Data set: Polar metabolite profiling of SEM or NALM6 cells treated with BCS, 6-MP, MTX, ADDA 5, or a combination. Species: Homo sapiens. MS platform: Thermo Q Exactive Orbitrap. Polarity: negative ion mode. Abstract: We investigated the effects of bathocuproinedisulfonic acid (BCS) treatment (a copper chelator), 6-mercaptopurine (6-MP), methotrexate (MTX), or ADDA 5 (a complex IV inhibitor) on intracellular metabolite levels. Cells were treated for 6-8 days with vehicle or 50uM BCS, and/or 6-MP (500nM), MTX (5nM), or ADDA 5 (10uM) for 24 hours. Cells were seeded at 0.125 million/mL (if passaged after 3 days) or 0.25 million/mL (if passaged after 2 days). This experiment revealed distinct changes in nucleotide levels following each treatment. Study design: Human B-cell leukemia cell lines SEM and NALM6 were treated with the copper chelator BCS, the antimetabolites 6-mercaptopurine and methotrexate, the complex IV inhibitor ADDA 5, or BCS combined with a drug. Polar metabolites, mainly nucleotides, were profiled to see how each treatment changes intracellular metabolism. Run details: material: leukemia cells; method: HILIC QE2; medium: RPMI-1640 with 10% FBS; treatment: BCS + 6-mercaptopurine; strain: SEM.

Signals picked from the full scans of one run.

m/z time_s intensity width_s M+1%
185.113 469 1.8e5 9 -
421.044 469 1.7e5 19 -
403.033 469 1.7e5 18 -
141.021 470 1.6e6 10 -
131.019 470 1.1e6 6 -
83.025 470 7.7e5 6 -
183.031 470 4.4e5 7 -
98.025 470 4.3e5 10 -
172.034 470 4.1e5 9 -
177.042 470 4.1e5 10 -
74.025 470 3.0e5 9 -
82.030 470 2.5e5 10 -
183.014 470 1.9e5 9 -
174.042 470 1.9e5 9 -
96.009 470 1.8e5 10 -
94.981 472 1.7e6 10 -
283.264 472 6.9e5 17 -
168.014 472 6.3e5 12 -
331.048 472 4.9e5 18 -
110.026 472 3.9e5 19 -
217.036 472 3.7e5 18 -
405.048 472 3.1e5 20 -
215.020 472 2.8e5 9 -
218.031 472 2.7e5 9 -
486.111 472 2.6e5 14 -
251.998 472 2.2e5 7 -
123.010 472 2.1e5 22 -
144.032 472 1.7e5 12 -
199.171 472 1.7e5 10 -
390.049 473 1.5e6 9 12
243.051 473 1.2e6 15 -
409.044 473 1.1e6 19 17
406.044 473 1.1e6 15 13
382.063 473 4.7e5 7 -
408.060 473 4.6e5 15 13
291.008 473 4.5e5 17 -
485.127 473 3.7e5 14 -
504.082 473 3.4e5 9 -
405.060 473 2.7e5 12 -
422.004 473 2.6e5 15 -
404.064 473 2.4e5 13 -
274.057 473 1.8e5 18 -
206.031 473 2.4e6 10 -
138.003 473 2.4e6 30 -
87.009 473 2.2e6 9 -
99.009 473 1.6e6 19 -
80.965 473 1.4e6 10 -
162.042 473 1.3e6 10 -
75.009 473 1.0e6 10 -
118.016 473 1.0e6 10 -
192.052 473 9.6e5 12 -
262.057 473 9.0e5 19 -
89.024 473 8.0e5 10 -
117.021 473 5.9e5 9 -
382.966 473 5.5e5 19 -
189.053 473 5.3e5 12 -
71.014 473 5.0e5 10 -
159.031 473 4.4e5 9 -
357.095 473 3.9e5 18 -
229.036 473 3.5e5 13 -
389.054 473 3.2e5 19 -
424.054 473 2.8e5 13 -
128.000 473 2.5e5 9 -
325.998 473 2.4e5 8 -
427.054 473 2.3e5 15 -
183.042 473 2.0e5 10 -
364.053 474 2.3e5 7 -
616.088 474 1.6e5 18 -
273.976 475 1.2e6 3 -
303.975 475 1.0e6 4 -
259.046 475 9.3e5 22 -
275.980 475 8.4e5 3 -
394.944 475 4.5e5 6 -
261.981 475 4.5e5 3 -
231.983 475 4.4e5 6 -
228.013 475 3.8e5 6 -
308.991 475 2.7e5 3 -
395.000 475 2.2e5 7 -
242.177 475 2.0e5 7 -
293.176 475 1.7e5 38 -
398.956 475 1.7e5 4 -
395.176 475 1.7e5 6 -
403.061 476 1.3e6 16 -
377.073 476 4.0e5 15 -
431.078 476 3.0e5 14 -
87.009 480 2.3e6 7 -
94.981 480 2.1e6 24 -
80.965 480 1.3e6 24 -
99.009 480 1.3e6 7 -
75.009 480 8.7e5 16 -
86.025 480 7.7e5 19 -
303.036 480 6.1e5 16 -
117.021 480 6.1e5 7 -
299.046 480 5.7e5 12 6
336.075 480 4.9e5 6 22
302.052 480 3.6e5 23 -
328.068 480 3.4e5 13 -
318.064 480 3.1e5 6 -
363.057 480 3.0e5 6 -
102.020 480 3.0e5 7 -
